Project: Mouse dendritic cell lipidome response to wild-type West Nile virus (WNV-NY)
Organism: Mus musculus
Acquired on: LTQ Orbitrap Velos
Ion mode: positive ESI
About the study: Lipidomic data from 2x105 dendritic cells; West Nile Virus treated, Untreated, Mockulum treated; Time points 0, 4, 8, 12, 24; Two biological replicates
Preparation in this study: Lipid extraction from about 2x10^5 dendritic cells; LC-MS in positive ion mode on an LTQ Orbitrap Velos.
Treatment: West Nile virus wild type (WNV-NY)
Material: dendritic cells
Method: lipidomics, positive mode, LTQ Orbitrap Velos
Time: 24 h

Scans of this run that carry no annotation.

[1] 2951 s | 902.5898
Product m/z, Rel. Int.
337.961, 28
485.448, 20
517.535, 25
552.690, 24
554.375, 19
601.664, 24
603.729, 100
621.547, 88
635.483, 40
684.508, 30
708.183, 19
783.474, 27
785.543, 33
814.553, 34
835.201, 32
846.585, 59
857.254, 30
859.221, 44
866.925, 29
884.140, 20
884.767, 52
885.644, 60

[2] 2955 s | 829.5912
Product m/z, Rel. Int.
203.137, 8
219.110, 100
220.185, 2
309.269, 3
390.356, 3
511.398, 4
515.355, 2
588.184, 3
716.712, 4
726.287, 4
727.635, 3
741.786, 2
769.655, 3
773.458, 2
794.673, 6
798.299, 2
811.540, 13
812.600, 6

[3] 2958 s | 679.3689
Product m/z, Rel. Int.
253.285, 59
295.039, 23
369.256, 45
497.818, 99
509.552, 38
590.843, 100
593.888, 37
611.301, 55
621.490, 14
643.560, 59
662.561, 56

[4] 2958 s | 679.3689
Product m/z, Rel. Int.
245.193, 22
313.240, 33
327.195, 26
364.241, 8
479.394, 100
485.518, 39
523.756, 56
594.134, 23
623.431, 17
624.509, 20
644.911, 15
662.190, 17

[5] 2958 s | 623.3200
Product m/z, Rel. Int.
147.118, 3
148.121, 2
189.165, 1
190.168, 1
239.049, 1
244.999, 2
246.004, 1
280.120, 1
295.112, 1
296.114, 1
321.031, 1
322.034, 1
351.174, 1
377.094, 2
378.097, 2
379.099, 1
433.158, 11
434.160, 22
435.163, 10
566.256, 1
567.260, 1
623.322, 100

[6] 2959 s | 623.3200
Product m/z, Rel. Int.
239.032, 6
244.782, 5
272.214, 8
280.116, 6
296.153, 6
335.268, 6
336.198, 7
351.195, 6
352.196, 6
361.080, 9
377.092, 11
378.154, 11
417.200, 51
433.175, 70
434.186, 100
435.167, 24
454.170, 8
509.242, 8
510.248, 27
511.211, 25
566.329, 32
567.283, 63

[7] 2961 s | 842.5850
Product m/z, Rel. Int.
261.780, 40
321.888, 79
369.724, 86
532.481, 67
542.220, 39
624.512, 87
649.340, 41
715.308, 74
716.452, 71
732.816, 37
782.412, 88
783.385, 41
784.954, 38
785.867, 39
787.246, 74
795.043, 75
807.606, 60
808.681, 39
813.400, 46
824.384, 100
833.948, 48
840.867, 43

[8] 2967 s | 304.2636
Product m/z, Rel. Int.
92.979, 7
149.065, 10
170.053, 8
177.104, 8
178.190, 6
210.858, 7
223.060, 41
233.012, 13
234.247, 7
241.124, 20
245.160, 43
248.159, 34
259.165, 9
262.133, 20
286.259, 100
287.170, 34

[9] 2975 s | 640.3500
Product m/z, Rel. Int.
117.047, 4
133.087, 9
169.166, 7
237.729, 4
256.259, 5
331.133, 10
332.138, 9
377.090, 10
378.099, 6
387.196, 14
388.200, 25
433.158, 25
434.161, 33
477.361, 6
527.184, 8
528.200, 8
554.630, 5
563.237, 4
583.253, 26
584.257, 100
598.163, 5

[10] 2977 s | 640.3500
Product m/z, Rel. Int.
387.220, 5
388.275, 3
409.669, 2
426.486, 2
433.236, 12
434.263, 20
435.192, 3
528.257, 3
577.573, 3
580.398, 2
583.499, 20
584.406, 48
585.292, 3
605.418, 4
621.719, 3
623.369, 100
624.180, 6

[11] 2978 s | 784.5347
Product m/z, Rel. Int.
99.081, 3
115.076, 6
117.092, 12
133.087, 3
175.134, 5
184.075, 100
185.079, 3
219.176, 12
233.176, 3
309.279, 2
339.329, 4

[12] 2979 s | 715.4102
Product m/z, Rel. Int.
547.220, 15
603.284, 100
659.346, 92
715.410, 93

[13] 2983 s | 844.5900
Product m/z, Rel. Int.
398.361, 27
419.448, 27
502.564, 43
609.655, 26
625.298, 36
626.232, 26
639.381, 63
644.435, 48
690.460, 23
753.642, 28
780.632, 30
781.547, 28
783.641, 30
786.590, 56
788.513, 87
789.479, 27
799.688, 23
809.747, 71
814.659, 28
826.394, 100
827.275, 65
834.874, 33

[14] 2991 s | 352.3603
Product m/z, Rel. Int.
111.142, 8
123.165, 9
149.171, 7
165.209, 6
170.206, 30
177.144, 6
184.215, 39
191.233, 5
198.182, 28
219.126, 5
226.246, 33
240.202, 30
247.252, 53
254.277, 61
268.302, 33
282.278, 28
296.368, 23
316.313, 11
317.324, 36
324.083, 9
334.340, 44
335.396, 100

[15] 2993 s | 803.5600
Product m/z, Rel. Int.
203.130, 7
204.103, 4
219.158, 100
220.139, 76
221.149, 23
357.774, 2
505.542, 3
560.242, 3
617.412, 3
672.553, 2
673.476, 2
674.387, 4
729.577, 7
730.496, 13
747.082, 3
785.367, 9
786.544, 54

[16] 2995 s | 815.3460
Product m/z, Rel. Int.
116.969, 28
163.113, 5
184.075, 15
185.078, 2
195.038, 100
219.176, 20
233.155, 26
339.328, 10
340.332, 3

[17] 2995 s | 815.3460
Product m/z, Rel. Int.
184.109, 3
195.002, 100
203.157, 2
219.243, 13
233.255, 4
556.339, 39
560.562, 3
574.282, 6
596.419, 2
607.341, 3
608.350, 5
609.426, 5
612.377, 27
630.439, 5
668.484, 6
686.425, 3
770.729, 6
780.671, 16
796.733, 3
797.759, 19
798.680, 10

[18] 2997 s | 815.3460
Product m/z, Rel. Int.
184.118, 3
194.962, 100
219.101, 21
233.147, 3
556.293, 45
574.405, 4
580.507, 2
607.368, 2
608.354, 7
609.363, 8
612.421, 39
613.523, 2
621.365, 2
629.769, 3
630.503, 10
668.399, 8
770.635, 8
780.644, 14
796.663, 2
797.652, 12
798.593, 13

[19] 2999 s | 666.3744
Product m/z, Rel. Int.
215.145, 3
223.054, 3
271.208, 7
279.117, 9
335.180, 10
433.158, 5
453.127, 6
509.189, 38
565.252, 16
621.315, 100

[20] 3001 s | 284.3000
Product m/z, Rel. Int.
88.125, 4
102.128, 6
113.150, 4
116.106, 4
130.101, 4
138.825, 3
144.188, 6
150.108, 2
158.130, 5
164.141, 5
165.192, 4
185.135, 4
198.214, 3
200.221, 3
212.269, 4
214.150, 6
228.234, 5
247.269, 9
249.286, 62
256.296, 7
266.267, 45
267.302, 100

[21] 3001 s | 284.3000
Product m/z, Rel. Int.
109.078, 2
111.142, 2
116.116, 3
143.096, 4
143.996, 2
171.160, 2
172.170, 5
179.209, 3
193.237, 3
214.271, 5
247.271, 4
249.241, 46
266.307, 17
267.274, 100
268.301, 2

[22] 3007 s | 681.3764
Product m/z, Rel. Int.
194.873, 5
375.256, 4
395.234, 3
399.230, 3
411.119, 3
425.220, 4
586.305, 3
587.023, 4
597.354, 3
616.475, 5
621.506, 19
622.440, 100
623.487, 28
625.410, 12
627.141, 4
628.362, 4
639.420, 4
645.756, 3
646.413, 8
663.416, 5
664.631, 7
665.265, 8

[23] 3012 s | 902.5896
Product m/z, Rel. Int.
263.206, 19
264.027, 13
279.131, 8
391.825, 9
493.280, 13
524.369, 17
603.549, 100
604.394, 10
616.414, 8
621.496, 80
622.542, 9
659.714, 9
754.574, 12
761.540, 11
770.793, 11
816.311, 10
826.395, 15
842.483, 11
857.742, 27
885.095, 76
885.825, 33
887.097, 14

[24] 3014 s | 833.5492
Product m/z, Rel. Int.
219.081, 2
486.196, 2
590.936, 2
592.263, 100
592.867, 3
647.447, 11
648.317, 85
702.742, 2
704.261, 38

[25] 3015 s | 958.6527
Product m/z, Rel. Int.
424.298, 25
505.891, 37
513.951, 34
560.524, 20
580.417, 26
585.332, 54
606.317, 45
621.302, 100
705.716, 23
729.408, 57
753.149, 18
874.256, 24
875.426, 25
877.073, 39
898.973, 18
900.656, 89
902.569, 33
914.780, 55
940.509, 58
941.598, 67
943.079, 62
946.559, 25

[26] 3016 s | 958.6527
Product m/z, Rel. Int.
341.254, 14
405.241, 13
416.283, 23
465.342, 20
621.417, 98
622.536, 18
637.517, 18
639.515, 14
658.426, 17
660.408, 19
675.549, 35
681.446, 13
713.498, 24
752.398, 13
768.376, 12
812.396, 18
832.883, 15
895.646, 41
905.841, 17
926.654, 16
941.096, 29
941.837, 100

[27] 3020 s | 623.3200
Product m/z, Rel. Int.
147.118, 3
148.121, 2
189.165, 1
190.169, 1
223.054, 1
239.049, 1
244.999, 3
246.004, 1
279.116, 1
295.112, 1
296.115, 2
321.032, 1
377.095, 2
378.098, 2
379.100, 1
433.158, 13
434.161, 23
435.163, 10
510.194, 1
566.256, 1
567.259, 1
623.322, 100

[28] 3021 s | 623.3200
Product m/z, Rel. Int.
272.194, 7
280.168, 5
295.094, 6
296.138, 5
321.059, 5
335.278, 5
336.169, 4
352.259, 7
361.155, 5
377.118, 10
378.135, 13
417.203, 42
423.376, 12
433.227, 67
434.199, 100
435.181, 26
454.219, 7
509.247, 5
510.261, 23
511.247, 22
566.345, 32
567.317, 55

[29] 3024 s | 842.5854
Product m/z, Rel. Int.
219.117, 26
259.280, 28
358.096, 60
404.182, 36
413.265, 57
531.961, 24
589.602, 46
608.615, 31
623.372, 98
624.395, 57
677.527, 26
782.805, 30
783.596, 56
784.744, 33
786.538, 46
787.534, 37
797.168, 28
807.691, 67
812.172, 24
821.028, 26
824.661, 100
825.625, 38

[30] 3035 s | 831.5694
Product m/z, Rel. Int.
175.114, 3
184.075, 8
219.176, 74
220.180, 3
231.176, 100
325.219, 3
325.324, 36
331.134, 4
337.217, 3
460.154, 23
516.217, 8
572.282, 5

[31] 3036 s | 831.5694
Product m/z, Rel. Int.
174.982, 3
203.163, 4
219.145, 49
231.130, 100
393.256, 3
516.198, 6
572.204, 9
628.555, 3
684.418, 3
702.488, 3
739.602, 2
740.588, 13
775.505, 33
795.533, 3
796.469, 21

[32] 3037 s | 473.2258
Product m/z, Rel. Int.
101.061, 1
117.011, 9
147.021, 3
147.118, 1
159.021, 1
165.032, 3
210.994, 1
216.162, 1
229.004, 2
242.854, 1
297.282, 1
305.036, 1
331.087, 1
361.098, 10
361.195, 7
387.151, 4
417.162, 31
417.259, 2
473.225, 100

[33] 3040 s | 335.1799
Product m/z, Rel. Int.
193.148, 2
205.171, 5
213.219, 10
215.130, 9
223.061, 16
233.177, 2
243.152, 46
249.205, 3
253.251, 2
271.241, 41
277.144, 11
279.123, 100
281.182, 7
305.130, 3
317.273, 9

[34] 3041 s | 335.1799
Product m/z, Rel. Int.
193.118, 2
205.050, 6
213.129, 11
215.148, 5
223.044, 26
243.156, 49
271.213, 46
277.125, 11
279.092, 100
281.142, 9
305.212, 4
317.369, 7

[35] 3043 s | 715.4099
Product m/z, Rel. Int.
547.222, 10
603.285, 69
659.347, 29
715.411, 100

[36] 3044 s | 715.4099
Product m/z, Rel. Int.
603.355, 13
659.396, 100
660.314, 4

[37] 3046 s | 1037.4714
Product m/z, Rel. Int.
482.484, 30
484.853, 32
604.638, 30
643.577, 52
673.232, 72
682.564, 46
734.003, 62
751.458, 31
761.522, 39
791.555, 34
806.528, 100
819.453, 28
871.189, 49
907.732, 89
985.629, 30
993.541, 54
997.072, 45
1010.688, 32
1017.731, 38
1018.751, 28
1020.244, 29
1021.029, 30

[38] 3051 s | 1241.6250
Product m/z, Rel. Int.
283.220, 23
345.198, 4
613.523, 9
620.082, 16
621.398, 100
917.421, 9
937.151, 9
954.948, 18
963.845, 11
981.370, 15
1009.024, 16
1015.527, 16
1017.357, 21
1035.836, 26
1053.514, 7
1087.605, 5
1098.083, 13
1169.821, 3
1184.041, 9
1215.936, 21
1223.783, 8
1229.874, 11

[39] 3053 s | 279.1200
Product m/z, Rel. Int.
143.026, 2
149.100, 2
159.066, 6
187.180, 14
193.010, 12
197.220, 3
199.186, 2
205.044, 21
213.188, 4
215.144, 66
221.110, 4
223.050, 100
225.170, 6
243.288, 3
261.256, 12
262.289, 4

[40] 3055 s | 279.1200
Product m/z, Rel. Int.
159.048, 6
187.135, 16
193.026, 7
205.055, 20
213.094, 4
215.143, 78
221.176, 6
223.080, 100
225.116, 5
227.099, 2
243.194, 3
261.175, 8
262.221, 4

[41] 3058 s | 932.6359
Product m/z, Rel. Int.
266.134, 7
287.134, 6
292.170, 12
369.387, 5
387.082, 7
509.182, 9
516.441, 12
547.101, 5
621.308, 100
622.561, 6
638.200, 7
640.465, 7
660.699, 5
661.576, 12
668.693, 11
771.639, 6
814.424, 7
876.339, 9
900.535, 9
914.323, 16
915.164, 10
915.784, 10

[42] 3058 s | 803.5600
Product m/z, Rel. Int.
101.890, 5
111.030, 5
116.938, 6
131.889, 5
177.224, 5
219.176, 100
220.179, 71
221.182, 17
261.770, 7
267.753, 5
279.107, 5
337.950, 5
451.974, 5
696.699, 8
726.734, 7

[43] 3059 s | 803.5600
Product m/z, Rel. Int.
182.209, 2
203.119, 4
204.154, 6
219.159, 100
220.150, 76
221.135, 22
506.132, 3
561.341, 3
562.354, 2
617.311, 2
729.493, 8
730.537, 11
785.122, 7
785.917, 15
786.557, 48

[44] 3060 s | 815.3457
Product m/z, Rel. Int.
116.969, 33
184.075, 14
195.038, 100
219.176, 30
233.155, 24

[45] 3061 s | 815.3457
Product m/z, Rel. Int.
184.052, 4
195.002, 100
219.135, 33
233.101, 22
596.296, 4
630.730, 2
657.113, 3
724.541, 5
741.501, 2
759.608, 2
779.423, 2
780.583, 46
796.749, 3
797.723, 5
798.648, 3

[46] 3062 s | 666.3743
Product m/z, Rel. Int.
215.145, 3
223.054, 3
271.208, 7
279.117, 8
335.180, 11
433.157, 5
453.127, 7
509.189, 38
565.252, 17
621.315, 100

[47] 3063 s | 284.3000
Product m/z, Rel. Int.
95.084, 3
150.092, 2
151.187, 9
157.201, 3
182.229, 3
186.197, 5
199.200, 3
210.263, 4
225.180, 4
228.972, 100
249.259, 43
267.312, 80

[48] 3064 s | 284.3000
Product m/z, Rel. Int.
112.066, 3
129.111, 2
142.123, 3
149.165, 2
153.123, 5
164.188, 3
172.197, 2
182.205, 3
186.186, 3
191.086, 2
229.069, 100
229.932, 3
241.109, 2
247.264, 3
249.316, 53
266.200, 10
267.250, 80

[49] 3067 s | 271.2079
Product m/z, Rel. Int.
103.108, 5
121.082, 6
145.108, 3
158.164, 16
159.079, 54
173.128, 6
177.143, 2
187.142, 4
199.063, 4
213.140, 6
215.112, 100
229.129, 4
253.215, 5

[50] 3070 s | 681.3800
Product m/z, Rel. Int.
259.181, 2
353.333, 3
425.249, 3
475.170, 4
546.937, 3
565.438, 6
586.224, 4
609.669, 3
616.347, 4
617.616, 2
621.449, 12
622.392, 100
623.471, 5
625.405, 10
628.234, 6
639.620, 3
646.382, 4
663.472, 7
672.789, 3

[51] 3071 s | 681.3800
Product m/z, Rel. Int.
219.267, 2
313.060, 3
397.344, 2
425.411, 3
475.173, 2
539.226, 2
566.229, 3
606.170, 2
613.762, 3
618.570, 2
621.253, 10
622.327, 100
625.797, 5
628.465, 2
645.621, 2
646.453, 5
648.616, 3
663.422, 10
664.287, 3
672.556, 2

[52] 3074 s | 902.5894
Product m/z, Rel. Int.
253.215, 15
256.269, 10
383.377, 12
539.608, 12
542.394, 15
603.606, 69
605.786, 12
621.403, 19
626.613, 13
684.720, 14
696.559, 16
760.646, 77
814.683, 20
816.639, 41
828.749, 18
839.365, 14
846.586, 35
857.562, 19
860.255, 9
872.962, 13
884.702, 76
885.611, 100

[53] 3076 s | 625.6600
Product m/z, Rel. Int.
117.011, 67
118.016, 12
147.119, 18
148.121, 24
219.177, 18
223.053, 16
225.059, 12
247.002, 13
272.212, 17
273.214, 15
274.220, 13
312.329, 41
313.332, 100
314.334, 54
379.097, 17
380.105, 14
434.156, 11
435.163, 41
436.166, 69
437.168, 52
457.193, 15
513.258, 53

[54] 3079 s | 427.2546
Product m/z, Rel. Int.
179.002, 1
194.998, 4
196.977, 1
197.013, 6
198.992, 2
210.992, 6
213.008, 6
214.987, 3
229.003, 15
247.066, 2
263.061, 6
265.076, 14
277.077, 2
279.056, 4
279.092, 10
281.071, 11
295.087, 5
297.066, 6
345.173, 1
347.155, 5
363.150, 2
427.255, 100

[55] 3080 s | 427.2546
Product m/z, Rel. Int.
164.934, 5
178.983, 62
180.935, 2
194.943, 9
247.026, 96
261.036, 98
263.011, 10
277.100, 5
279.138, 5
329.083, 100
329.762, 3
343.096, 4
345.122, 6
347.151, 6
409.363, 2
411.235, 3
427.259, 28

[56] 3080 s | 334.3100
Product m/z, Rel. Int.
151.099, 5
159.188, 6
215.115, 4
217.191, 4
221.219, 7
223.228, 15
225.112, 6
229.209, 3
230.284, 7
243.246, 19
256.218, 7
269.223, 7
271.205, 3
274.247, 6
277.252, 29
278.143, 4
279.154, 100
279.786, 10
283.173, 9
307.280, 4
316.121, 14
326.356, 9

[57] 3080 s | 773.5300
Product m/z, Rel. Int.
136.884, 6
182.967, 6
184.075, 100
185.078, 14
191.145, 16
218.822, 7
219.176, 60
219.259, 6
325.324, 29
346.847, 6
453.102, 8
631.106, 8
708.907, 5
713.051, 6
773.523, 58

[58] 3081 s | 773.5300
Product m/z, Rel. Int.
191.047, 10
203.079, 5
219.129, 100
325.336, 3
532.266, 3
555.323, 2
587.665, 2
588.430, 3
644.405, 2
700.376, 13
754.571, 3
756.331, 57

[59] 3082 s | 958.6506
Product m/z, Rel. Int.
289.121, 4
425.469, 5
430.888, 5
439.107, 10
447.362, 5
491.443, 6
621.407, 100
623.586, 7
644.302, 5
661.659, 6
704.373, 4
738.482, 5
751.399, 6
757.981, 7
758.634, 6
776.478, 6
788.843, 7
857.074, 5
885.389, 6
902.683, 6
941.506, 28
942.215, 4

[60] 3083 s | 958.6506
Product m/z, Rel. Int.
492.601, 12
523.380, 12
545.503, 7
587.615, 9
589.786, 8
615.010, 7
617.091, 13
621.297, 100
635.901, 10
659.726, 7
701.088, 17
702.713, 10
735.485, 8
740.423, 7
752.650, 24
760.093, 12
865.403, 15
895.905, 8
898.815, 7
922.406, 7
940.785, 25
942.062, 36
